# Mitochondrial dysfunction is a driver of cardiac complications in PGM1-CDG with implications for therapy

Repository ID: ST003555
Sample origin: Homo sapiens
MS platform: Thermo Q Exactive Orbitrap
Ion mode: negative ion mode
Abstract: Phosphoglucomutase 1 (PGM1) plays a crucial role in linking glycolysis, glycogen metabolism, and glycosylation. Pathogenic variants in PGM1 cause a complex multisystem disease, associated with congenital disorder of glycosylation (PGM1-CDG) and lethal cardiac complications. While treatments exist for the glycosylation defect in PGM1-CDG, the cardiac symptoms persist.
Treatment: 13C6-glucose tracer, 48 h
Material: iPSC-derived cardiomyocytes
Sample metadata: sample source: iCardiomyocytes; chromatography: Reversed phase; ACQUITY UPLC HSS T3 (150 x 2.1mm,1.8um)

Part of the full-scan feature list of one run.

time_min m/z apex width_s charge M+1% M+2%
30.83 256.751 8.3e5 6 - - -
30.83 240.233 8.1e5 9 - - -
30.83 576.647 7.8e5 5 - - -
30.83 445.320 5.3e5 14 - - -
30.83 299.370 1.7e6 11 - - -
30.83 248.333 1.0e6 11 - - -
30.83 698.295 7.7e5 15 - - -
30.83 85.030 5.8e5 10 - - -
30.84 254.362 8.0e6 10 - - -
30.84 255.558 1.9e6 7 - - -
30.84 432.384 1.3e6 12 - - -
30.85 383.299 5.6e5 13 - - -
30.86 254.413 1.5e6 5 - - -
30.86 350.358 1.4e6 15 - - -
30.86 443.304 6.7e5 8 - - -
30.86 745.647 4.8e5 11 - - -
30.87 413.497 4.7e6 15 - - -
30.87 336.373 4.4e6 18 1 20 -
30.87 376.321 9.2e5 10 1 34 -
30.87 254.344 6.3e5 6 - - -
30.88 227.202 6.8e6 13 1 14 -
30.89 363.367 7.4e5 14 - - -
30.89 482.580 6.5e5 7 - - -
30.90 254.380 4.7e6 9 - - -
30.90 254.382 2.9e6 6 - - -
30.90 254.389 1.2e6 12 - - -
30.90 662.706 5.7e5 13 - - -
30.90 253.377 5.6e5 5 - - -
30.90 648.727 5.2e5 9 - - -
30.90 442.365 5.1e5 11 - - -
30.90 559.424 4.7e5 48 - - -
30.91 254.414 1.0e6 6 - - -
30.91 664.722 8.9e5 13 - - -
30.91 573.623 6.5e5 6 - - -
30.92 353.269 1.7e6 9 - - -
30.93 318.243 1.1e7 8 1 20 -
30.93 253.372 3.6e6 6 - - -
30.94 254.378 7.4e6 14 1 24 -
30.94 650.518 5.5e5 9 1 59 -
30.95 301.217 1.3e6 9 1 20 24
30.95 455.422 8.2e5 6 1 37 -
30.97 643.675 1.1e6 6 1 40 -
30.98 212.080 5.2e5 9 - - -
30.99 455.349 7.7e5 14 1 28 -
31.00 448.318 3.0e6 11 1 29 -
31.00 388.296 2.1e6 11 1 29 -
31.01 255.369 4.9e5 3 - - -
31.02 87.045 1.7e7 2 - - -
31.02 469.401 4.8e5 12 - - -
31.02 277.217 6.4e5 13 - - -
31.03 397.307 1.6e6 10 1 23 -
31.03 414.286 5.0e5 10 - - -
31.05 130.944 1.2e7 10 - - -
31.05 339.301 2.3e6 9 1 22 -
31.07 454.365 6.0e5 12 1 34 -
31.08 212.070 4.8e5 13 - - -
31.09 378.337 7.8e6 10 1 24 3
31.09 141.017 5.9e6 132 - - -
31.09 415.317 5.4e6 11 1 22 4
31.09 424.343 1.4e6 10 1 27 10
31.09 415.354 8.2e5 12 1 23 -
31.09 394.344 7.3e5 9 1 23 -
31.10 355.296 4.0e6 13 1 23 -
31.10 443.349 6.6e5 58 1 23 -
31.10 416.311 5.5e5 12 1 36 -
31.11 383.174 4.3e6 20 1 10 3
31.11 414.314 1.6e6 13 - - -
31.11 299.258 5.3e5 22 - - -
31.12 481.401 1.1e6 9 1 31 -
31.14 323.153 9.9e5 18 - - -
31.15 125.097 5.0e5 13 - - -
31.15 509.395 4.8e5 12 - - -
31.16 759.664 1.6e6 11 1 46 -
31.17 773.679 5.2e5 13 1 73 -
31.18 254.249 3.7e6 10 1 16 -
31.19 314.270 9.4e5 9 1 18 -
31.22 253.217 8.2e6 13 1 18 -
31.22 439.318 1.3e6 14 1 27 -
31.25 454.354 7.4e5 14 1 29 -
31.27 556.387 1.5e6 13 - - -
31.27 447.344 7.4e5 11 1 28 -
31.28 411.323 7.6e5 14 - - -
31.30 269.260 5.8e5 14 - - -
31.30 557.390 5.3e5 13 - - -
31.30 212.070 4.8e5 14 - - -
31.30 460.318 4.8e5 9 - - -
31.31 455.385 1.0e7 12 1 27 4
31.31 395.364 1.5e6 18 1 24 -
31.31 431.341 1.1e6 10 - - -
31.31 341.280 6.9e5 12 - - -
31.31 578.491 6.5e5 31 1 37 -
31.32 532.389 5.4e5 13 1 31 -
31.33 170.119 2.7e6 17 - - -
31.33 238.218 7.7e5 13 1 19 -
31.34 220.207 6.9e5 14 - - -
31.34 346.286 6.9e5 34 - - -
31.36 387.322 5.5e6 16 1 23 2
31.36 267.244 1.7e6 18 1 19 -
31.36 327.232 1.7e6 10 1 19 19
31.36 269.393 6.6e5 10 - - -
31.37 270.399 2.0e6 11 1 16 -
31.37 327.301 6.5e5 14 1 21 -
31.40 433.320 6.4e5 23 1 20 -
31.41 467.349 1.0e6 28 - - -
31.41 394.352 7.4e5 15 - - -
31.41 819.516 5.6e5 35 1 52 -
31.43 556.434 6.8e5 14 - - -
31.45 196.171 6.5e5 21 - - -
31.47 462.334 6.5e6 10 1 26 4
31.47 402.312 4.1e6 9 1 25 3
31.47 407.328 1.0e6 19 1 24 -
31.47 438.289 6.2e5 6 1 22 38
31.47 469.438 6.0e5 10 1 36 -
31.48 241.217 5.0e6 10 1 16 -
31.48 326.269 1.8e6 19 1 21 -
31.48 369.275 1.4e6 9 1 21 -
31.48 425.338 1.0e6 18 1 28 -
31.49 498.355 5.3e5 9 1 26 -
31.49 518.370 5.2e5 13 1 29 -
31.52 386.291 1.1e6 17 1 22 -
31.54 303.232 5.8e6 13 1 21 17
31.55 337.285 2.5e6 20 1 22 -
31.55 457.365 2.5e6 36 1 27 4
31.55 335.270 1.5e6 12 1 19 -
31.56 409.343 5.9e5 24 1 29 -
31.57 469.365 2.2e6 12 1 27 -
31.57 283.239 1.2e6 13 1 20 -
31.58 414.333 1.1e6 11 1 23 -
31.59 481.401 1.3e6 13 1 30 -
31.59 354.312 5.5e5 10 - - -
31.60 346.286 1.0e6 13 - - -
31.61 130.944 1.1e7 18 1 1 -
31.61 254.371 6.6e6 4 - - -
31.61 484.376 5.5e5 13 1 36 -
31.62 279.233 1.5e7 12 1 19 2
31.63 611.508 5.6e5 12 1 45 -
31.64 795.516 6.4e5 32 - - -
31.64 212.070 4.6e5 18 - - -
31.65 114.092 1.5e6 200 - - -
31.66 115.921 1.6e7 4 - - -
31.67 471.381 4.7e5 17 1 31 -
31.68 254.371 6.1e6 5 - - -
31.68 437.291 2.1e6 9 1 26 21
31.69 440.301 3.7e6 10 1 28 20
31.69 416.256 5.2e5 9 - - -
31.70 285.222 8.4e5 10 - - -
31.71 459.380 9.2e5 16 1 30 -
31.72 413.291 1.5e6 9 1 28 -
31.73 695.311 8.6e6 9 1 39 9
31.74 212.080 4.9e5 35 - - -
31.77 346.286 1.0e6 12 - - -
31.78 279.244 1.1e6 14 1 19 -
31.78 447.344 5.4e5 13 1 24 -
31.78 212.071 5.0e5 4 - - -
31.79 267.233 6.8e5 14 - - -
31.81 354.264 4.7e5 14 - - -
31.82 771.516 5.3e5 33 1 46 -
31.82 115.921 1.6e7 2 - - -
31.82 355.296 4.6e6 10 1 20 -
31.82 583.353 1.1e6 181 - - -
31.85 441.370 1.3e6 15 1 26 -
31.85 212.070 4.8e5 13 - - -
31.86 381.348 1.5e6 12 1 23 -
31.86 487.376 9.7e5 14 1 30 -
31.86 393.285 8.6e5 174 1 25 -
31.87 346.286 9.6e5 2 - - -
31.92 346.286 9.4e5 2 - - -
31.92 314.270 4.9e5 12 - - -
31.93 159.122 6.2e5 213 - - -
31.94 329.248 1.1e6 13 1 32 -
31.94 486.392 9.8e5 10 1 27 -
31.94 455.422 6.2e5 19 1 33 -
31.94 426.370 5.4e5 8 1 26 -
31.97 458.404 6.3e5 19 - - -
31.98 286.427 4.9e6 10 1 19 -
31.99 130.944 1.1e7 20 - - -
31.99 108.996 1.9e6 209 - - -
31.99 285.421 1.5e6 10 - - -
31.99 453.370 1.4e6 14 - - -
32.00 254.371 4.7e6 89 - - -
32.00 393.348 3.4e6 9 1 25 -
32.00 439.318 2.2e6 10 1 24 -
32.00 123.012 9.5e5 198 - - -
32.01 331.267 8.0e6 170 1 18 4
32.01 158.119 6.9e6 188 - - -
32.01 210.150 5.6e6 144 - - -
32.01 346.286 9.8e5 20 - - -
32.01 328.285 4.9e5 12 - - -
32.02 558.420 9.2e5 194 - - -
32.04 473.360 7.1e5 12 1 29 -
32.04 536.444 4.8e5 8 1 30 -
32.06 337.322 4.7e6 11 1 20 -
32.08 397.343 8.2e5 13 1 26 -
32.09 212.070 5.7e5 20 - - -
32.09 130.944 1.1e7 3 - - -
32.09 337.235 1.4e6 12 - - -
32.09 315.253 8.8e5 11 1 20 -
32.09 263.259 7.0e5 12 1 30 -
32.10 587.508 6.1e6 12 1 35 7
32.10 601.524 2.0e6 12 1 36 -
32.10 110.976 1.4e6 202 - - -
32.10 701.593 1.0e6 13 1 53 -
32.10 414.358 5.8e5 9 - - -
32.10 369.241 5.7e5 78 - - -
32.10 301.238 5.6e5 11 - - -
32.11 511.474 3.4e6 5 1 34 7
32.11 261.253 7.4e5 12 1 28 -
32.11 265.266 5.7e5 10 - - -
32.11 259.246 5.2e5 13 - - -
32.11 152.035 5.2e5 260 - - -
32.14 130.944 1.1e7 3 - - -
32.14 255.241 7.5e5 8 - - -
32.16 526.459 8.5e5 11 1 33 -
32.18 523.376 1.7e6 16 1 30 -
32.18 821.531 6.6e5 24 1 51 -
32.18 539.371 6.1e5 22 1 30 -
32.20 130.944 1.2e7 9 - - -
32.20 367.243 1.6e6 142 1 17 -
32.20 443.385 9.2e5 41 - - -
32.20 425.338 9.1e5 17 1 31 -
32.20 499.331 8.9e5 16 1 30 33
32.20 381.259 6.5e5 132 1 20 -
32.23 326.269 9.4e5 10 1 21 -
32.24 532.386 1.2e6 16 - - -
32.25 212.070 5.3e5 14 - - -
32.26 305.248 1.7e6 12 1 22 28
32.29 115.921 1.7e7 3 - - -
32.31 172.966 5.0e5 209 - - -
32.32 87.045 1.7e7 28 - - -
32.32 212.070 5.4e5 17 - - -
32.33 346.286 8.8e5 7 - - -
32.34 432.385 1.2e6 15 1 31 -
32.34 115.921 1.6e7 5 - - -
32.39 417.333 7.5e5 16 1 31 31
32.42 346.286 9.3e5 5 - - -
32.42 212.070 5.9e5 32 - - -
32.43 339.301 7.6e5 47 - - -
32.43 531.475 7.0e5 17 1 32 -
32.44 613.524 8.5e5 12 1 43 -
32.44 473.396 5.6e5 16 - - -
32.45 457.401 1.0e7 17 1 29 5
32.45 299.270 8.7e5 17 - - -
32.45 536.444 6.2e5 11 1 35 -
32.45 469.438 5.6e5 9 - - -
32.46 115.921 1.7e7 6 - - -
32.46 433.357 7.2e5 16 1 28 35
32.46 311.295 5.7e5 18 1 24 -
32.47 325.322 6.8e5 17 1 24 -
32.48 469.401 1.9e6 13 1 30 -
32.49 885.546 5.9e5 36 1 58 31
32.50 130.944 1.0e7 5 - - -
32.50 341.316 1.4e6 13 1 21 -
32.51 401.338 2.0e6 15 1 25 -
32.52 438.359 4.3e6 16 1 28 4
32.53 378.337 1.4e6 15 1 26 -
32.54 534.465 1.1e6 12 1 37 -
32.55 455.422 1.2e6 14 1 28 -
32.56 487.376 8.1e5 20 - - -
32.57 115.921 1.7e7 6 - - -
32.57 353.316 4.9e6 10 1 22 -
32.57 454.354 7.1e5 16 1 33 -
32.58 394.332 8.3e5 10 1 24 -
32.59 415.306 1.8e6 12 1 27 7
32.59 418.316 1.1e6 12 - - -
32.59 329.199 6.6e5 8 1 20 -
32.60 269.248 1.8e6 25 - - -
32.61 419.320 6.4e5 45 1 32 -
32.62 346.286 1.0e6 14 - - -
32.65 492.406 1.0e6 11 1 31 -
32.67 513.347 1.6e6 17 1 28 31
32.67 539.371 5.7e5 16 1 24 -
32.68 537.391 4.2e6 18 1 33 -
32.68 553.386 2.2e6 18 1 33 7
32.70 431.341 9.1e5 10 1 29 35
32.70 212.080 5.7e5 85 - - -
32.71 213.078 8.4e6 248 - - -
32.71 395.364 4.9e6 12 1 25 3
32.71 455.385 4.6e6 13 1 27 4
32.71 463.328 1.2e6 175 - - -
32.72 87.045 1.7e7 2 - - -
32.72 115.921 1.6e7 3 - - -
32.73 346.286 1.1e6 6 1 10 -
32.79 526.460 1.4e6 27 - - -
32.82 346.286 1.1e6 3 - - -
32.83 112.002 9.2e5 359 - - -
32.83 424.390 8.4e5 16 1 28 -
32.85 335.270 8.6e5 21 1 22 -
32.85 457.365 5.6e5 24 1 30 -
32.86 115.921 1.4e7 3 - - -
32.87 279.244 8.7e5 21 - - -
32.88 130.944 1.0e7 17 1 1 -
32.89 115.921 1.7e7 5 - - -
32.89 466.438 5.0e5 11 1 28 -
32.90 212.071 5.9e5 25 - - -
32.91 469.365 6.1e5 34 - - -
32.92 405.304 1.2e7 197 - - -
32.92 505.375 5.2e6 185 - - -
32.94 87.045 1.7e7 19 - - -
32.98 307.264 6.0e5 13 1 23 -
32.99 346.286 1.2e6 15 - - -
33.00 115.921 1.5e7 10 - - -
33.03 130.944 8.6e6 8 - - -
33.04 87.045 1.5e7 3 - - -
33.05 469.438 1.4e6 10 1 33 -
33.11 471.381 8.0e5 10 1 31 -
33.11 411.359 5.0e5 12 1 27 -
33.18 75.009 7.5e5 4 - - -
33.20 883.530 7.5e5 24 1 51 -
33.21 87.045 1.6e7 2 - - -
33.25 87.045 1.7e7 19 - - -
33.26 212.071 5.7e5 13 - - -
33.27 115.921 1.6e7 19 - - -
33.28 528.475 3.1e6 27 1 32 -
33.29 115.921 1.4e7 2 - - -
33.30 130.944 9.0e6 12 - - -
33.30 429.370 1.5e6 21 1 27 -
33.30 468.454 1.1e6 31 1 29 -
33.30 564.475 6.4e5 35 - - -
33.31 346.286 1.2e6 14 - - -
33.31 212.070 6.2e5 35 - - -
33.32 213.075 5.6e5 233 - - -
33.34 346.286 1.1e6 5 - - -
33.37 492.406 8.6e5 14 1 32 -
33.44 212.080 5.4e5 21 - - -
33.45 452.386 3.6e6 11 1 28 5
33.45 509.433 6.0e5 23 1 30 -
33.46 392.364 2.3e6 10 1 25 -
33.46 346.286 1.2e6 5 - - -
33.46 705.552 6.6e5 96 - - -
33.47 115.921 1.4e7 3 - - -
33.48 556.470 5.2e5 12 - - -
33.50 345.282 6.3e6 165 1 19 -
33.50 445.354 1.7e6 144 - - -
33.50 506.379 1.5e6 172 - - -
33.52 87.045 1.6e7 2 - - -
33.52 406.308 2.5e6 195 - - -
33.53 697.438 6.0e5 147 1 46 -
33.55 212.070 6.1e5 14 - - -
33.55 393.294 4.7e5 12 - - -
33.59 130.944 9.2e6 10 - - -
33.62 213.078 8.9e6 109 1 5 -
33.67 615.539 1.6e6 11 1 41 10
33.67 629.555 5.9e5 12 1 44 -
33.68 365.267 7.4e5 19 1 24 -
33.68 567.537 4.7e5 8 1 41 -
33.70 75.009 7.1e5 2 - - -
33.73 75.009 9.9e5 5 - - -
33.78 346.286 9.3e5 8 - - -
33.79 718.314 4.7e5 29 1 36 -
33.81 212.080 5.4e5 62 - - -
33.82 408.348 7.3e5 13 1 28 -
33.84 212.070 5.3e5 9 - - -
33.84 453.370 4.8e5 17 1 29 -
33.90 214.071 3.6e6 345 - - -
33.94 141.017 9.1e6 3 - - -
33.94 130.944 9.0e6 6 - - -
33.95 542.454 5.1e5 18 - - -
33.96 212.070 5.8e5 17 - - -
34.06 141.017 1.2e7 6 - - -
34.08 594.486 1.2e6 19 1 40 -
34.11 75.009 1.2e6 30 - - -
34.11 212.070 5.5e5 21 - - -
34.13 578.491 5.0e6 19 1 38 7
34.13 650.421 6.9e5 20 1 43 -
34.16 554.446 5.8e5 18 1 38 -
34.17 158.119 6.1e6 9 - - -
34.21 145.014 8.0e5 44 - - -
34.22 234.976 1.9e6 49 1 7 -
34.24 130.944 1.1e7 20 - - -
34.25 212.071 4.8e5 7 - - -
34.27 169.017 9.7e5 219 - - -
34.37 96.960 1.3e6 34 - - -
34.38 236.971 7.4e5 47 - - -
34.39 242.212 5.9e5 4 - - -
34.43 130.944 1.2e7 13 1 1 -
34.44 308.147 7.9e5 34 - - -
34.45 127.001 6.8e6 9 - - -
34.45 316.978 5.5e5 16 - - -
34.45 171.028 4.8e5 20 - - -
34.48 113.022 5.7e6 27 - - -
34.48 96.970 8.0e5 33 - - -
34.48 134.047 7.6e5 95 1 14 -
34.49 99.006 1.8e6 22 - - -
34.49 169.012 1.1e6 21 - - -
34.49 155.002 1.0e6 24 - - -
34.49 240.122 6.1e5 16 - - -
34.49 178.973 5.7e5 13 - - -
34.49 176.976 5.2e5 11 - - -
34.49 127.001 8.5e6 3 - - -
34.52 204.971 1.1e6 9 - - -
34.52 185.043 1.1e6 23 - - -
34.52 195.025 6.1e5 14 - - -
34.53 130.944 1.2e7 8 - - -
34.53 181.010 4.4e6 14 1 5 -
34.53 132.924 3.1e6 133 - - -
34.53 218.986 7.9e5 10 - - -
34.53 166.994 7.3e5 12 - - -
34.53 116.973 5.4e5 21 - - -
34.54 169.048 4.2e6 29 1 7 -
34.54 251.051 1.8e6 20 1 9 -
